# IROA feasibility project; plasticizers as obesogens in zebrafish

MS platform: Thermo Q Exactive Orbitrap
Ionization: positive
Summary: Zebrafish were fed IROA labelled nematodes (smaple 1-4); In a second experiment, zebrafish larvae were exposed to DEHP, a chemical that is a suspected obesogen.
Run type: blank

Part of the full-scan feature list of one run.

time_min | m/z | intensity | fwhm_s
12.99 | 233.210 | 2.8e5 | 3
13.02 | 81.521 | 7.2e5 | 7
13.02 | 440.358 | 1.8e5 | 6
13.03 | 250.118 | 6.4e5 | 3
13.05 | 259.189 | 5.5e5 | 3
13.08 | 396.332 | 2.4e5 | 5
13.11 | 179.106 | 3.1e5 | 3
13.12 | 209.154 | 4.5e5 | 3
13.13 | 352.304 | 2.9e5 | 6
13.13 | 335.279 | 1.5e5 | 6
13.14 | 239.127 | 1.1e6 | 3
13.15 | 196.151 | 3.4e5 | 3
13.15 | 295.189 | 3.1e5 | 3
13.15 | 317.172 | 1.6e5 | 3
13.16 | 197.153 | 1.6e5 | 3
13.16 | 81.521 | 6.8e5 | 4
13.17 | 308.279 | 2.2e5 | 6
13.18 | 313.233 | 2.2e5 | 10
13.18 | 291.252 | 1.9e5 | 6
13.20 | 81.521 | 6.1e5 | 3
13.21 | 183.080 | 2.1e6 | 3
13.24 | 269.209 | 1.8e5 | 10
13.24 | 81.521 | 5.7e5 | 4
13.33 | 352.304 | 1.6e5 | 4
13.34 | 81.520 | 5.1e5 | 3
13.38 | 308.279 | 1.4e5 | 4
13.39 | 81.521 | 5.4e5 | 5
13.39 | 267.172 | 2.1e5 | 2
13.41 | 195.101 | 9.2e6 | 3
13.41 | 167.070 | 7.0e5 | 3
13.47 | 81.521 | 4.5e5 | 5
13.48 | 269.209 | 1.7e5 | 5
13.53 | 352.304 | 5.3e5 | 3
13.53 | 335.279 | 2.8e5 | 3
13.53 | 357.261 | 2.5e5 | 3
13.54 | 81.521 | 4.4e5 | 2
13.55 | 279.159 | 4.9e5 | 3
13.55 | 149.023 | 3.9e5 | 3
13.55 | 167.034 | 2.9e5 | 3
13.57 | 225.148 | 3.6e5 | 3
13.57 | 81.521 | 4.2e5 | 1
13.58 | 308.279 | 6.2e5 | 3
13.58 | 313.233 | 5.4e5 | 3
13.58 | 291.253 | 5.1e5 | 3
13.58 | 337.103 | 3.0e5 | 3
13.61 | 228.269 | 2.0e5 | 8
13.61 | 199.169 | 1.9e5 | 3
13.63 | 399.248 | 4.1e6 | 3
13.63 | 421.231 | 1.7e6 | 3
13.63 | 444.307 | 2.2e5 | 3
13.64 | 302.304 | 2.5e6 | 3
13.64 | 324.286 | 2.8e5 | 4
13.65 | 81.520 | 3.6e5 | 2
13.67 | 269.209 | 4.8e5 | 3
13.67 | 247.226 | 3.6e5 | 3
13.68 | 81.520 | 3.7e5 | 2
13.72 | 258.279 | 2.5e5 | 3
13.74 | 81.521 | 3.1e5 | 7
13.80 | 347.125 | 4.4e5 | 2
13.80 | 279.101 | 7.3e5 | 2
13.80 | 251.070 | 2.1e5 | 3
13.84 | 204.138 | 5.9e5 | 3
13.85 | 81.521 | 2.8e5 | 2
13.86 | 214.253 | 4.7e5 | 3
13.89 | 81.520 | 2.8e5 | 3
13.90 | 371.101 | 7.7e5 | 3
13.91 | 411.094 | 1.3e6 | 3
13.91 | 389.110 | 4.5e5 | 3
13.91 | 413.089 | 2.7e5 | 3
13.91 | 297.081 | 1.8e5 | 3
13.91 | 412.092 | 4.2e5 | 3
13.92 | 209.154 | 4.8e5 | 3
13.96 | 81.520 | 2.6e5 | 5
14.01 | 325.143 | 1.4e5 | 3
14.05 | 81.520 | 2.3e5 | 4
14.07 | 209.154 | 1.8e5 | 3
14.11 | 81.520 | 2.0e5 | 4
14.15 | 249.184 | 4.2e5 | 3
14.15 | 366.320 | 2.2e5 | 3
14.15 | 283.224 | 1.7e5 | 3
14.16 | 81.521 | 2.0e5 | 3
14.16 | 363.220 | 2.6e5 | 3
14.20 | 294.205 | 5.7e6 | 2
14.20 | 221.117 | 3.4e6 | 2
14.20 | 277.178 | 1.3e6 | 2
14.20 | 299.161 | 1.2e6 | 2
14.20 | 322.236 | 8.0e5 | 3
14.20 | 203.107 | 5.7e5 | 2
14.20 | 308.220 | 3.0e5 | 3
14.21 | 161.096 | 2.7e5 | 2
14.21 | 315.135 | 2.2e5 | 2
14.21 | 81.520 | 1.9e5 | 3
14.22 | 235.168 | 2.2e6 | 3
14.22 | 322.293 | 2.6e5 | 3
14.22 | 305.267 | 1.9e5 | 3
14.22 | 327.250 | 1.8e5 | 3
14.27 | 81.520 | 1.8e5 | 5
14.30 | 219.174 | 8.0e5 | 3
14.32 | 283.224 | 2.6e5 | 3
14.32 | 261.242 | 2.3e5 | 3
14.35 | 269.247 | 2.4e5 | 3
14.35 | 81.521 | 1.5e5 | 3
14.40 | 81.520 | 1.4e5 | 3
14.46 | 283.262 | 2.5e5 | 3
14.46 | 81.520 | 1.4e5 | 2
14.53 | 277.178 | 7.1e5 | 3
14.54 | 262.143 | 3.0e5 | 3
14.54 | 203.107 | 1.7e5 | 3
14.56 | 365.135 | 4.3e5 | 7
14.59 | 283.262 | 1.9e5 | 3
14.60 | 343.154 | 3.4e5 | 7
14.60 | 360.180 | 1.8e5 | 6
14.61 | 163.075 | 6.1e5 | 7
14.62 | 526.431 | 1.9e5 | 5
14.70 | 482.405 | 2.9e5 | 7
14.72 | 313.143 | 7.5e5 | 3
14.72 | 335.124 | 3.1e5 | 3
14.73 | 279.158 | 4.7e6 | 3
14.73 | 149.023 | 2.3e6 | 3
14.73 | 205.086 | 1.4e6 | 3
14.73 | 301.141 | 1.2e6 | 3
14.74 | 275.258 | 1.8e5 | 3
14.74 | 297.239 | 1.4e5 | 3
14.76 | 380.335 | 1.7e5 | 3
14.78 | 438.379 | 3.6e5 | 7
14.81 | 228.231 | 1.9e5 | 3
14.83 | 445.120 | 7.8e5 | 3
14.83 | 463.130 | 6.6e5 | 3
14.83 | 485.110 | 5.3e5 | 3
14.83 | 480.157 | 3.7e5 | 3
14.83 | 223.063 | 3.2e5 | 3
14.83 | 371.101 | 2.8e5 | 3
14.83 | 190.071 | 2.3e5 | 3
14.83 | 297.081 | 2.2e5 | 3
14.83 | 167.055 | 2.1e5 | 3
14.83 | 149.045 | 1.5e5 | 3
14.84 | 336.309 | 2.3e5 | 3
14.86 | 399.308 | 1.8e5 | 7
14.87 | 377.324 | 2.0e5 | 7
14.87 | 394.353 | 4.9e5 | 7
14.95 | 355.280 | 2.3e5 | 7
14.95 | 275.258 | 2.0e5 | 3
14.95 | 297.239 | 1.8e5 | 3
14.96 | 350.324 | 4.9e5 | 7
14.96 | 333.299 | 2.4e5 | 7
15.05 | 199.169 | 2.8e5 | 3
15.05 | 111.117 | 1.5e5 | 3
15.13 | 349.201 | 2.3e5 | 3
15.13 | 371.182 | 1.7e5 | 3
15.13 | 149.023 | 1.5e5 | 3
15.21 | 125.096 | 2.4e5 | 3
15.21 | 443.238 | 1.4e5 | 3
15.26 | 429.261 | 1.8e5 | 3
15.27 | 407.278 | 3.6e5 | 3
15.43 | 119.086 | 2.1e5 | 3
15.45 | 330.335 | 6.6e5 | 6
15.45 | 221.153 | 1.6e5 | 3
15.48 | 88.076 | 1.5e5 | 2
15.62 | 88.076 | 1.6e5 | 11
15.67 | 554.174 | 9.8e5 | 3
15.68 | 371.100 | 7.9e5 | 3
15.68 | 559.132 | 2.3e5 | 3
15.68 | 223.063 | 1.5e5 | 3
15.69 | 88.076 | 1.5e5 | 10
15.72 | 74.060 | 1.4e5 | 4
15.74 | 84.064 | 4.2e5 | 111
15.75 | 242.283 | 1.1e8 | 7
15.75 | 434.230 | 1.9e7 | 115
15.75 | 436.229 | 1.1e6 | 115
15.75 | 71.085 | 1.7e5 | 7
15.75 | 256.299 | 1.9e5 | 6
15.76 | 85.076 | 2.7e5 | 1
15.80 | 437.231 | 1.9e5 | 113
15.82 | 242.263 | 3.7e5 | 4
15.83 | 127.111 | 1.9e5 | 3
15.88 | 85.076 | 1.5e5 | 1
15.92 | 85.076 | 3.0e5 | 1
15.92 | 81.045 | 2.3e5 | 1
15.92 | 99.055 | 1.6e5 | 1
16.01 | 88.076 | 1.6e5 | 10
16.04 | 315.252 | 9.4e5 | 3
16.04 | 337.235 | 3.3e5 | 4
16.04 | 332.279 | 2.7e5 | 4
16.04 | 88.076 | 1.5e5 | 2
16.07 | 331.282 | 5.5e5 | 4
16.09 | 313.273 | 1.9e5 | 5
16.09 | 256.263 | 2.0e5 | 4
16.11 | 88.076 | 1.5e5 | 2
16.15 | 127.111 | 2.1e5 | 3
16.16 | 88.076 | 1.7e5 | 5
16.18 | 282.279 | 1.6e5 | 3
16.21 | 85.076 | 1.8e5 | 1
16.24 | 88.076 | 1.5e5 | 4
16.27 | 85.076 | 1.5e5 | 1
16.30 | 88.076 | 1.6e5 | 4
16.34 | 435.232 | 5.7e6 | 115
16.35 | 467.317 | 4.4e5 | 23
16.36 | 445.334 | 2.2e5 | 23
16.41 | 452.239 | 3.2e5 | 102
16.42 | 462.360 | 2.8e5 | 24
16.43 | 85.076 | 1.7e5 | 1
16.48 | 85.076 | 1.4e5 | 1
16.63 | 391.284 | 5.1e6 | 6
16.63 | 149.023 | 9.0e5 | 6
16.65 | 413.264 | 1.4e6 | 6
16.65 | 279.158 | 2.1e5 | 6
16.70 | 633.146 | 2.3e5 | 3
16.70 | 371.100 | 1.9e5 | 3
16.70 | 628.195 | 7.6e5 | 3
16.70 | 223.063 | 1.6e5 | 3
16.83 | 369.350 | 5.0e5 | 24
16.86 | 88.076 | 2.3e5 | 41
16.86 | 247.166 | 1.1e6 | 95
16.86 | 144.982 | 5.9e5 | 35
16.86 | 171.149 | 3.5e5 | 606
16.86 | 146.980 | 2.5e5 | 32
16.86 | 165.113 | 2.5e5 | 74
16.88 | 102.074 | 2.5e5 | 49
16.93 | 80.948 | 1.4e5 | 57
16.94 | 90.976 | 2.0e5 | 29
16.99 | 101.071 | 4.8e6 | 65
16.99 | 338.342 | 6.2e5 | 5
16.99 | 143.081 | 3.5e5 | 154
17.02 | 85.076 | 5.0e6 | 1
17.02 | 110.071 | 1.7e6 | 1
17.02 | 87.091 | 9.7e5 | 2
17.02 | 111.092 | 9.4e5 | 1
17.02 | 126.102 | 7.2e5 | 1
17.02 | 87.055 | 7.0e5 | 1
17.02 | 112.087 | 4.1e5 | 1
17.02 | 151.097 | 1.6e5 | 1
17.02 | 100.039 | 4.8e5 | 9
17.02 | 113.071 | 1.7e7 | 2
17.02 | 140.081 | 5.9e6 | 3
17.02 | 192.100 | 5.9e5 | 3
17.02 | 117.065 | 3.1e5 | 2
17.02 | 154.098 | 1.7e5 | 4
17.03 | 148.087 | 6.9e5 | 4
17.03 | 123.055 | 4.5e5 | 3
17.03 | 126.074 | 3.2e5 | 5
17.03 | 80.050 | 2.0e5 | 4
17.03 | 83.060 | 8.9e6 | 19
17.03 | 124.087 | 7.9e6 | 3
17.03 | 136.086 | 8.6e5 | 4
17.03 | 138.102 | 2.9e5 | 4
17.03 | 73.052 | 2.8e5 | 4
17.03 | 162.090 | 1.8e5 | 3
17.03 | 82.042 | 1.7e5 | 1
17.03 | 99.055 | 1.6e7 | 4
17.03 | 95.060 | 2.4e6 | 5
17.03 | 121.063 | 1.9e6 | 7
17.03 | 96.068 | 1.9e6 | 3
17.03 | 122.071 | 1.5e6 | 7
17.03 | 98.071 | 1.2e6 | 3
17.03 | 97.076 | 7.0e5 | 3
17.03 | 109.076 | 5.2e5 | 4
17.03 | 72.044 | 4.3e5 | 4
17.03 | 160.074 | 4.2e5 | 3
17.03 | 147.066 | 1.8e5 | 5
17.03 | 106.040 | 1.5e5 | 5
17.04 | 105.043 | 7.8e5 | 16
17.04 | 74.060 | 3.0e5 | 23
17.04 | 200.092 | 2.3e5 | 5
17.04 | 125.071 | 5.1e6 | 4
17.04 | 165.089 | 3.7e5 | 4
17.04 | 84.044 | 3.5e5 | 4
17.04 | 152.082 | 3.1e5 | 6
17.04 | 79.042 | 2.9e5 | 3
17.04 | 136.050 | 2.4e5 | 4
17.04 | 159.066 | 2.4e5 | 4
17.04 | 191.092 | 2.1e5 | 4
17.04 | 161.094 | 1.6e5 | 2
17.04 | 138.066 | 1.2e6 | 5
17.04 | 197.103 | 1.1e6 | 4
17.04 | 96.055 | 9.7e5 | 5
17.04 | 166.097 | 9.2e5 | 161
17.04 | 151.074 | 7.2e5 | 4
17.04 | 110.047 | 6.9e5 | 4
17.04 | 126.078 | 5.4e5 | 4
17.04 | 84.064 | 4.5e5 | 80
17.04 | 100.063 | 3.6e5 | 4
17.04 | 178.085 | 1.5e5 | 5
17.05 | 81.045 | 2.7e7 | 10
17.05 | 163.098 | 2.0e6 | 6
17.05 | 215.116 | 2.7e5 | 5
17.05 | 149.094 | 9.3e5 | 7
17.05 | 206.116 | 6.4e5 | 4
17.05 | 106.052 | 3.3e5 | 8
17.05 | 189.113 | 3.1e5 | 5
17.05 | 109.063 | 2.9e5 | 4
17.05 | 166.085 | 1.6e5 | 4
17.05 | 173.082 | 1.4e5 | 8
17.06 | 109.040 | 1.8e5 | 4
17.06 | 115.050 | 1.5e5 | 6
17.07 | 108.068 | 3.5e7 | 8
17.07 | 176.105 | 1.6e7 | 9
17.07 | 179.093 | 1.4e7 | 7
17.07 | 174.090 | 1.3e7 | 6
17.07 | 84.056 | 6.8e6 | 6
17.07 | 112.063 | 5.2e6 | 7
17.07 | 126.066 | 5.0e6 | 7
17.07 | 153.089 | 3.2e6 | 7
17.07 | 188.105 | 6.6e5 | 8
17.07 | 111.079 | 5.8e5 | 7
17.07 | 229.131 | 5.5e5 | 5
17.07 | 220.119 | 5.0e5 | 6
17.07 | 137.082 | 4.8e5 | 6
17.08 | 107.060 | 1.4e7 | 8
17.08 | 111.055 | 6.6e5 | 7
17.08 | 180.089 | 1.5e5 | 7
17.08 | 134.067 | 6.6e5 | 7
17.08 | 175.086 | 1.4e5 | 6
17.08 | 123.079 | 2.2e7 | 15
17.08 | 82.052 | 2.5e6 | 14
17.09 | 167.092 | 6.1e6 | 7
17.09 | 166.061 | 1.5e5 | 6
17.10 | 109.065 | 1.7e5 | 2
17.10 | 98.047 | 3.2e6 | 7
17.10 | 148.074 | 1.9e5 | 8
17.10 | 81.025 | 1.7e5 | 4
17.10 | 79.029 | 1.3e6 | 4
17.11 | 190.108 | 4.3e5 | 7
17.11 | 202.108 | 5.1e6 | 8
17.12 | 243.135 | 5.5e5 | 7
17.12 | 133.063 | 9.5e6 | 7
17.12 | 125.082 | 3.2e5 | 7
17.12 | 108.098 | 2.0e5 | 3
17.12 | 150.066 | 1.9e5 | 8
17.12 | 109.065 | 1.9e5 | 3
17.13 | 92.037 | 2.7e6 | 7
17.13 | 147.079 | 2.0e6 | 8
17.13 | 79.029 | 1.6e6 | 2
17.13 | 203.112 | 4.9e5 | 8
17.13 | 177.102 | 1.7e5 | 9
17.13 | 122.059 | 4.1e5 | 12
17.13 | 124.076 | 2.1e5 | 14
17.14 | 149.082 | 2.8e7 | 9
17.14 | 150.079 | 4.0e5 | 9
17.14 | 93.040 | 1.5e5 | 5
17.14 | 108.039 | 1.5e5 | 3
17.15 | 132.055 | 9.0e5 | 17
17.15 | 123.043 | 2.0e5 | 2
17.15 | 124.082 | 1.3e6 | 15
17.15 | 108.056 | 3.4e5 | 6
17.17 | 136.076 | 4.1e5 | 10
17.18 | 161.081 | 3.3e7 | 9
17.18 | 134.071 | 1.7e6 | 11
17.18 | 162.079 | 4.3e5 | 9
17.19 | 135.079 | 3.9e7 | 10
17.19 | 94.052 | 1.3e7 | 11
17.28 | 84.068 | 2.9e5 | 6
17.31 | 86.024 | 1.7e5 | 3
17.32 | 86.024 | 2.3e5 | 1
